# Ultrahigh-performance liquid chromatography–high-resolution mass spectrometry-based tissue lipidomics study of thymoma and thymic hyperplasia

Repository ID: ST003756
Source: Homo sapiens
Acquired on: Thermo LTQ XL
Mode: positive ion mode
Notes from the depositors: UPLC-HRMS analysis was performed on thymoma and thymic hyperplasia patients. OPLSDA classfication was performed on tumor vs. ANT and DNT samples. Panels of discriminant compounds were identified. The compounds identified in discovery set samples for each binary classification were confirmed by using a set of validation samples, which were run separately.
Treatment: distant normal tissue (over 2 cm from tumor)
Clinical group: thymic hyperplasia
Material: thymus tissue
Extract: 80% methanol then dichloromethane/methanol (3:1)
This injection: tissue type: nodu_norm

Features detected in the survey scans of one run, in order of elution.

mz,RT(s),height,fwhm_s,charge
320.315,84,5.6e3,8,-
703.535,84,3.6e3,9,-
535.224,84,3.1e3,8,-
920.545,84,3.0e3,18,-
341.315,84,2.9e3,12,-
836.084,85,9.8e3,5,-
832.632,85,8.2e3,6,1
122.096,85,6.5e3,21,-
646.405,85,6.3e3,6,-
316.308,85,5.7e3,5,-
428.327,85,4.8e3,6,-
577.742,85,4.5e3,8,3
836.583,85,3.8e3,6,-
864.521,85,3.8e3,18,-
456.345,85,3.6e3,4,-
343.331,85,3.5e3,10,-
429.403,86,1.5e4,24,-
788.606,86,8.7e3,6,1
548.392,86,6.9e3,8,3
813.569,86,6.6e3,8,2
656.224,87,5.3e4,5,1
792.058,87,7.7e3,9,2
631.188,87,6.0e3,8,-
131.162,87,3.0e3,13,-
558.435,88,3.6e4,6,1
231.116,88,5.0e3,67,-
426.466,89,3.2e4,5,1
769.543,89,1.1e4,8,2
744.581,89,8.7e3,8,1
533.716,89,6.4e3,5,3
876.593,89,5.1e3,15,1
391.403,89,3.8e3,5,-
930.565,89,3.0e3,15,-
510.390,90,2.8e4,8,1
888.556,90,5.8e3,33,-
704.482,90,5.7e3,12,1
262.252,90,5.2e3,7,-
111.091,91,6.2e4,39,-
436.341,91,4.4e4,22,-
852.593,91,1.8e4,11,1
